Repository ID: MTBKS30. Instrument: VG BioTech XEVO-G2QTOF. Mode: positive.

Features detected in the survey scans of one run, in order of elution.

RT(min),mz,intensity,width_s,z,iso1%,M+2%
4.98,459.221,7.2e2,3,-,-,-
4.98,411.241,5.6e2,1,-,-,-
4.98,621.263,1.2e3,1,-,-,-
4.98,618.237,5.4e2,0,-,-,-
4.98,649.232,6.7e2,1,-,-,-
4.98,632.274,4.3e2,1,-,-,-
4.98,211.169,7.9e2,1,-,-,-
4.98,630.210,7.1e2,1,-,-,-
4.98,690.228,6.3e2,1,-,-,-
4.99,630.195,6.8e2,1,-,-,-
4.99,649.216,1.0e3,1,-,-,-
4.99,778.263,5.6e2,0,-,-,-
5.00,340.213,4.5e2,1,-,-,-
5.00,158.961,1.0e3,17,-,-,-
5.01,834.280,5.1e2,0,-,-,-
5.01,649.208,7.3e2,1,-,-,-
5.01,662.227,7.0e2,1,-,-,-
5.01,778.261,1.4e3,1,-,-,-
5.01,163.038,4.6e2,2,-,-,-
5.02,511.195,6.0e2,1,-,-,-
5.02,201.162,5.3e2,1,-,-,-
5.02,209.151,4.3e2,2,-,-,-
5.02,662.220,4.7e2,1,-,-,-
5.03,1249.283,6.4e2,1,-,-,-
5.03,648.202,9.2e2,1,-,-,-
5.03,646.270,5.8e2,2,1,53,-
5.03,219.174,1.3e3,3,1,15,-
5.03,249.153,4.9e2,1,-,-,-
5.03,511.193,6.5e2,1,-,-,-
5.04,237.188,4.4e2,1,-,-,-
5.04,175.150,6.1e2,2,-,-,-
5.04,209.156,4.9e2,3,-,-,-
5.04,648.217,7.6e2,2,-,-,-
5.04,435.249,7.1e2,1,-,-,-
5.04,497.157,5.0e2,1,-,-,-
5.04,492.181,5.1e2,1,-,-,-
5.04,163.039,4.3e2,4,-,-,-
5.05,201.164,1.0e3,4,-,-,-
5.05,145.102,4.8e2,2,-,-,-
5.05,491.172,1.3e3,4,-,-,-
5.05,335.113,1.3e3,2,1,14,-
5.05,546.208,9.4e2,2,1,32,-
5.05,1152.332,7.6e2,1,1,56,-
5.05,321.248,5.4e2,1,-,-,-
5.05,1170.352,1.1e3,1,-,-,-
5.05,627.176,1.0e3,1,-,-,-
5.05,481.184,7.2e2,2,-,-,-
5.05,307.262,6.7e2,3,-,-,-
5.05,359.280,5.7e2,1,-,-,-
5.06,1151.366,1.1e3,2,-,-,-
5.06,175.146,5.0e2,3,-,-,-
5.06,1250.325,1.1e3,1,1,44,-
5.06,471.272,7.7e2,2,-,-,-
5.06,1170.334,5.0e2,1,-,-,-
5.06,467.232,5.9e2,0,-,-,-
5.06,497.170,4.8e2,3,-,-,-
5.06,511.188,7.9e2,1,1,23,-
5.06,1171.371,4.7e2,1,-,-,-
5.06,335.119,7.0e2,1,-,-,-
5.06,546.194,5.8e2,2,-,-,-
5.06,589.134,7.0e2,1,-,-,-
5.07,666.183,6.9e2,2,-,-,-
5.07,321.243,4.7e2,1,-,-,-
5.07,481.189,8.9e2,1,-,-,-
5.07,1170.374,6.8e2,2,-,-,-
5.07,435.261,5.5e2,1,-,-,-
5.07,706.220,6.9e2,1,-,-,-
5.07,307.265,4.4e2,1,-,-,-
5.07,1249.343,6.6e2,1,-,-,-
5.07,1151.385,4.8e2,2,-,-,-
5.08,648.206,9.2e2,1,-,-,-
5.08,666.192,7.1e2,1,-,-,-
5.08,249.149,1.2e3,3,-,-,-
5.08,292.637,7.9e2,3,-,-,-
5.08,589.141,6.5e2,1,-,-,-
5.08,471.278,5.8e2,0,-,-,-
5.08,449.237,6.2e2,3,-,-,-
5.08,1250.337,5.9e2,1,-,-,-
5.08,468.243,1.1e3,1,1,25,-
5.08,725.375,9.2e2,2,1,42,-
5.08,529.213,6.1e2,1,-,-,-
5.08,306.636,6.6e2,1,-,-,-
5.08,610.151,5.6e2,1,-,-,-
5.08,481.195,5.2e2,1,-,-,-
5.09,1151.311,7.5e2,1,-,-,-
5.09,529.187,4.6e2,1,-,-,-
5.09,1256.402,8.9e2,1,-,-,-
5.09,439.244,4.7e2,1,1,40,-
5.10,485.253,6.7e2,2,-,-,-
5.10,449.230,6.2e2,1,-,-,-
5.10,726.370,4.8e2,2,-,-,-
5.10,485.248,6.2e2,1,-,-,-
5.10,164.040,4.8e2,1,-,-,-
5.10,511.192,8.0e2,2,-,-,-
5.10,613.212,6.6e2,1,-,-,-
5.10,1279.485,7.1e2,2,-,-,-
5.10,636.221,4.6e2,1,-,-,-
5.11,1259.402,5.5e2,1,-,-,-
5.11,636.230,4.5e2,2,-,-,-
5.11,649.293,1.2e3,1,-,-,-
5.11,528.192,1.2e3,2,-,-,-
5.12,111.019,4.7e2,2,-,-,-
5.12,1133.326,5.4e2,1,-,-,-
5.12,649.278,5.9e2,1,-,-,-
5.12,614.192,4.9e2,2,-,-,-
5.12,631.300,5.6e2,1,-,-,-
5.13,1238.362,6.8e2,1,-,-,-
5.13,1260.355,4.6e2,1,-,-,-
5.13,650.178,5.8e2,1,-,-,-
5.13,362.093,4.9e2,1,-,-,-
5.13,643.184,4.7e2,1,-,-,-
5.13,1019.371,4.5e2,1,-,-,-
5.13,482.200,1.1e3,1,-,-,-
5.13,550.209,4.7e2,1,-,-,-
5.13,483.186,4.7e2,1,-,-,-
5.14,463.178,8.6e2,1,-,-,-
5.14,1019.363,7.6e2,1,1,19,-
5.14,613.206,7.2e2,1,-,-,-
5.14,635.236,1.0e3,1,-,-,-
5.14,650.165,6.4e2,1,-,-,-
5.14,663.105,5.0e2,1,-,-,-
5.14,643.192,4.4e2,2,-,-,-
5.14,493.184,6.6e2,2,-,-,-
5.14,483.193,5.0e2,2,-,-,-
5.14,1115.347,8.9e2,1,-,-,-
5.15,493.168,8.8e2,2,-,-,-
5.15,201.166,4.8e2,1,-,-,-
5.15,1018.337,1.4e3,1,-,-,-
5.15,635.220,7.3e2,1,-,-,-
5.15,219.175,4.7e2,1,-,-,-
5.15,1117.335,4.5e2,1,-,-,-
5.15,1258.349,1.1e3,0,-,-,-
5.15,550.210,6.2e2,1,-,-,-
5.15,663.115,9.6e2,1,-,-,-
5.15,1133.345,6.4e2,2,-,-,-
5.15,527.185,1.1e3,0,-,-,-
5.15,463.171,9.0e2,1,-,-,-
5.15,201.162,7.2e2,0,-,-,-
5.15,1115.280,6.5e2,1,-,-,-
5.15,307.262,5.6e2,2,-,-,-
5.15,650.192,5.4e2,2,-,-,-
5.15,591.146,4.3e2,1,1,31,-
5.16,493.179,7.9e2,2,-,-,-
5.16,1257.395,1.0e3,2,-,-,-
5.16,591.136,5.3e2,1,-,-,-
5.16,642.194,1.3e3,2,-,-,-
5.16,1256.343,1.1e3,1,-,-,-
5.16,550.203,5.8e2,2,1,43,-
5.16,1116.298,5.6e2,1,-,-,-
5.16,158.964,4.7e2,2,-,-,-
5.16,642.188,1.3e3,2,-,-,-
5.17,590.141,1.2e3,2,-,-,-
5.17,1116.336,1.0e3,1,-,-,-
5.17,609.136,7.3e2,1,1,49,-
5.17,663.125,5.2e2,1,1,30,-
5.17,527.194,1.0e3,2,-,-,-
5.17,511.204,8.3e2,1,-,-,-
5.17,1019.369,6.2e2,1,-,-,-
5.17,663.116,6.7e2,4,-,-,-
5.17,497.240,5.2e2,1,-,-,-
5.18,649.158,7.8e2,1,-,-,-
5.18,511.182,1.3e3,1,-,-,-
5.18,177.054,4.3e2,4,-,-,-
5.18,609.155,9.4e2,1,-,-,-
5.18,537.214,8.1e2,2,1,42,-
5.18,618.279,6.2e2,2,-,-,-
5.18,690.222,5.8e2,1,-,-,-
5.18,648.268,4.7e2,1,-,-,-
5.18,634.210,1.3e3,2,-,-,-
5.18,482.208,4.4e2,1,-,-,-
5.19,362.101,4.7e2,1,-,-,-
5.19,239.128,1.3e3,3,-,-,-
5.19,219.174,1.0e3,3,-,-,-
5.19,201.165,9.0e2,4,-,-,-
5.19,724.362,7.1e2,0,-,-,-
5.19,645.243,5.8e2,3,-,-,-
5.19,645.267,6.0e2,2,-,-,-
5.19,158.961,7.2e2,3,-,-,-
5.20,634.228,1.1e3,2,-,-,-
5.20,497.233,5.4e2,2,-,-,-
5.20,111.020,5.2e2,3,-,-,-
5.20,630.267,4.8e2,3,1,50,-
5.22,439.288,4.8e2,3,-,-,-
5.22,642.215,4.4e2,3,-,-,-
5.23,646.276,9.1e2,1,-,-,-
5.23,527.201,5.6e2,3,-,-,-
5.23,723.378,7.4e2,1,-,-,-
5.23,761.242,6.5e2,1,-,-,-
5.23,881.291,5.2e2,1,-,-,-
5.23,642.184,1.1e3,1,-,-,-
5.23,633.208,4.6e2,1,-,-,-
5.23,1115.290,4.4e2,1,-,-,-
5.24,1115.322,5.7e2,1,-,-,-
5.24,643.293,5.5e2,2,-,-,-
5.24,647.269,5.3e2,1,-,-,-
5.24,483.200,7.2e2,0,-,-,-
5.24,527.187,6.1e2,1,-,-,-
5.24,1019.349,5.3e2,2,-,-,-
5.24,762.271,9.9e2,1,-,-,-
5.24,492.170,6.8e2,3,-,-,-
5.24,594.157,4.5e2,1,-,-,-
5.24,492.179,4.9e2,1,-,-,-
5.24,690.204,8.6e2,1,-,-,-
5.24,610.187,7.8e2,1,-,-,-
5.24,135.116,5.7e2,3,-,-,-
5.25,597.191,9.4e2,1,-,-,-
5.25,529.216,1.1e3,1,-,-,-
5.25,287.235,5.0e2,3,-,-,-
5.25,1018.361,8.6e2,1,1,41,-
5.25,642.180,6.1e2,1,-,-,-
5.25,1118.337,5.5e2,3,-,-,-
5.25,512.187,8.0e2,2,-,-,-
5.25,530.206,5.4e2,1,-,-,-
5.25,1117.357,7.1e2,1,-,-,-
5.26,632.228,4.6e2,1,-,-,-
5.26,466.197,8.1e2,1,1,36,-
5.26,1117.315,5.0e2,1,-,-,-
5.26,495.191,4.6e2,1,-,-,-
5.26,484.205,8.1e2,1,-,-,-
5.26,636.332,7.6e2,1,-,-,-
5.26,627.184,5.2e2,1,-,-,-
5.26,627.169,5.4e2,1,-,-,-
5.27,691.212,5.4e2,1,-,-,-
5.27,491.158,6.0e2,1,1,48,-
5.27,636.302,5.5e2,1,-,-,-
5.27,1218.308,5.3e2,1,1,71,-
5.27,305.244,4.3e2,1,-,-,-
5.27,1117.340,8.0e2,1,-,-,-
5.27,636.320,1.0e3,3,-,-,-
5.27,207.064,5.6e2,1,-,-,-
5.28,608.155,9.5e2,1,-,-,-
5.28,484.218,4.7e2,1,-,-,-
5.28,467.177,6.7e2,2,1,23,-
5.28,345.153,4.8e2,2,-,-,-
5.28,345.158,4.7e2,1,-,-,-
5.28,513.202,9.2e2,3,-,-,-
5.28,1140.363,8.0e2,3,-,-,-
5.28,467.169,6.7e2,1,-,-,-
5.28,1120.359,6.3e2,1,-,-,-
5.28,1039.402,5.2e2,2,1,42,-
5.28,301.217,5.0e2,1,-,-,-
5.28,762.252,5.7e2,1,1,33,-
5.29,1217.312,1.2e3,2,-,-,-
5.29,269.226,6.5e2,2,-,-,-
5.29,530.204,5.4e2,2,-,-,-
5.29,597.217,9.1e2,1,-,-,-
5.29,345.147,4.8e2,1,-,-,-
5.29,573.146,7.8e2,2,-,-,-
5.29,475.182,5.7e2,1,-,-,-
5.29,495.201,4.5e2,1,-,-,-
5.30,466.196,1.1e3,1,-,-,-
5.30,1217.342,8.4e2,1,-,-,-
5.30,467.163,5.9e2,1,-,-,-
5.30,1219.312,5.6e2,1,-,-,-
5.30,467.211,4.5e2,1,-,-,-
5.30,594.149,1.1e3,2,-,-,-
5.30,1217.295,7.8e2,1,-,-,-
5.30,1139.321,7.5e2,1,-,-,-
5.30,513.217,6.5e2,1,-,-,-
5.30,529.215,1.3e3,2,-,-,-
5.30,632.183,5.3e2,1,-,-,-
5.31,611.142,6.7e2,1,-,-,-
5.31,209.153,4.4e2,4,-,-,-
5.31,692.241,7.8e2,2,-,-,-
5.31,673.227,1.0e3,1,-,-,-
5.31,475.170,7.8e2,2,-,-,-
5.31,530.208,6.1e2,1,-,-,-
5.31,467.169,5.5e2,1,-,-,-
5.31,627.276,5.3e2,3,1,49,-
5.31,1218.333,4.4e2,1,-,-,-
5.32,533.261,1.3e3,2,-,-,-
5.32,513.200,1.0e3,1,1,20,-
5.32,650.199,5.1e2,1,-,-,-
5.32,1119.349,1.2e3,4,-,-,-
5.32,674.208,1.3e3,1,-,-,-
5.32,534.259,4.9e2,1,1,26,-
5.32,276.622,7.1e2,3,2,39,-
5.32,301.215,5.3e2,1,-,-,-
5.33,552.239,1.2e3,3,1,48,-
5.33,491.169,1.2e3,3,1,28,-
5.33,428.186,6.5e2,1,-,-,-
5.33,363.110,5.3e2,1,-,-,-
5.33,674.217,9.5e2,1,1,33,-
5.33,610.713,7.1e2,2,1,58,-
5.33,475.177,5.6e2,1,-,-,-
5.33,513.190,4.6e2,2,-,-,-
5.34,612.261,1.1e3,3,1,42,-
5.34,431.222,5.5e2,1,-,-,-
5.34,631.291,7.9e2,2,1,51,27
5.34,513.206,7.6e2,1,-,-,-
5.34,552.251,7.3e2,1,-,-,-
5.34,454.270,8.4e2,1,-,-,-
5.34,247.168,7.9e2,2,-,-,-
5.34,428.190,7.6e2,2,-,-,-
5.34,466.206,6.2e2,1,-,-,-
5.34,435.252,5.5e2,2,-,-,-
5.34,565.203,5.1e2,2,-,-,-
5.34,651.182,4.8e2,3,-,-,-
5.34,307.170,5.7e2,3,-,-,-
5.34,553.263,4.7e2,1,-,-,-
5.34,125.059,4.7e2,3,-,-,-
5.34,554.247,4.6e2,1,-,-,-
5.35,363.107,9.5e2,3,-,-,-
5.35,650.207,9.3e2,1,-,-,-
5.35,594.159,6.0e2,1,-,-,-
5.35,631.269,1.4e3,1,1,42,-
5.35,719.326,5.6e2,2,-,-,-
5.35,738.341,1.3e3,2,1,26,-
5.35,201.164,6.0e2,4,-,-,-
5.35,269.231,6.0e2,1,-,-,-
5.35,1021.386,5.3e2,1,-,-,-
5.35,301.216,8.1e2,2,-,-,-
5.35,287.236,8.1e2,3,-,-,-
5.35,219.174,5.0e2,4,-,-,-
5.35,428.186,4.8e2,1,-,-,-
5.35,513.207,6.1e2,2,-,-,-
5.35,158.964,4.4e2,1,-,-,-
5.35,466.200,4.3e2,1,-,-,-
5.36,593.145,8.9e2,1,-,-,-
5.36,269.226,1.1e3,1,-,-,-
5.36,738.331,8.5e2,2,-,-,-
5.36,662.215,7.3e2,1,-,-,-
5.37,494.183,7.7e2,1,-,-,-
5.37,247.169,6.1e2,1,-,-,-
5.37,553.227,7.9e2,1,-,-,-
5.37,494.202,6.0e2,1,-,-,-
5.37,441.299,5.5e2,3,-,-,-
5.37,565.222,4.5e2,1,-,-,-
5.37,725.380,1.1e3,2,-,-,-
5.37,611.182,5.4e2,1,-,-,-
5.37,662.230,8.3e2,3,-,-,-
5.38,239.129,9.6e2,1,-,-,-
5.38,650.189,9.0e2,1,-,-,-
5.39,673.215,7.9e2,3,-,-,-
5.39,630.260,6.3e2,1,-,-,-
5.39,112.017,4.5e2,1,-,-,-
5.39,287.057,5.4e2,1,-,-,-
5.39,692.227,6.3e2,1,-,-,-
5.40,609.176,1.3e3,1,-,-,-
5.40,592.142,7.5e2,0,-,-,-
5.40,566.213,6.7e2,3,-,-,-
5.40,483.197,6.6e2,1,-,-,-
5.40,692.219,8.3e2,1,-,-,-
5.41,630.268,4.4e2,1,-,-,-
5.41,648.418,5.7e2,2,-,-,-
5.41,510.190,6.5e2,3,-,-,-
5.42,111.020,8.3e2,4,-,-,-
5.42,673.235,5.1e2,1,1,35,-
5.42,510.182,7.4e2,1,-,-,-
5.42,158.961,7.2e2,4,-,-,-
5.43,510.171,5.7e2,1,-,-,-
5.43,638.177,4.3e2,1,-,-,-
5.43,513.219,9.6e2,1,-,-,-
5.43,495.205,6.5e2,3,1,41,-
5.43,528.200,6.2e2,1,-,-,-
5.43,678.262,4.4e2,1,-,-,-
5.43,541.223,6.0e2,1,-,-,-
5.43,512.236,4.6e2,1,-,-,-
5.44,512.228,5.3e2,3,-,-,-
5.44,691.220,6.4e2,1,-,-,-
5.44,609.159,5.5e2,1,-,-,-
5.44,638.195,1.4e3,3,-,-,-
5.44,607.150,1.2e3,1,1,35,-
5.44,641.197,8.6e2,1,-,-,-
5.44,514.219,6.6e2,1,-,-,-
5.45,591.160,8.4e2,1,-,-,-
5.45,487.198,5.7e2,2,-,-,-
5.45,466.267,1.1e3,2,1,30,-
5.45,495.196,5.5e2,2,-,-,-
5.45,541.230,4.4e2,2,-,-,-
5.46,495.215,6.2e2,2,1,31,34
5.46,1165.375,5.2e2,1,-,-,-
5.46,666.168,8.9e2,1,-,-,-
5.46,594.183,5.9e2,1,1,30,-
5.46,1251.336,4.5e2,1,-,-,-
5.46,494.297,8.3e2,2,-,-,-
5.46,137.132,8.1e2,3,-,-,-
5.46,763.126,4.5e2,1,-,-,-
5.46,1155.389,4.4e2,1,-,-,-
5.47,547.210,9.1e2,2,-,-,-
5.47,690.210,6.3e2,1,-,-,-
5.47,607.156,8.6e2,1,-,-,-
5.47,566.204,7.4e2,1,-,-,-
5.47,568.210,6.3e2,2,-,-,-
5.47,269.225,4.6e2,1,-,-,-
5.47,674.219,1.3e3,1,-,-,-
5.47,667.186,5.6e2,2,-,-,-
5.47,295.103,5.1e2,2,-,-,-
5.47,690.235,5.3e2,0,-,-,-
5.47,263.164,5.1e2,3,-,-,-
5.48,667.198,6.7e2,1,-,-,-
5.48,628.170,5.6e2,2,-,-,-
5.48,1054.367,5.5e2,1,-,-,-
5.48,1053.349,5.2e2,1,-,-,-
5.48,1171.372,5.1e2,1,-,-,-
5.48,1251.362,4.4e2,1,-,-,-
5.48,607.145,1.1e3,1,-,-,-
5.49,1071.391,8.6e2,1,-,-,-
5.49,493.186,7.3e2,3,1,41,-
5.49,1053.386,1.1e3,1,1,65,-
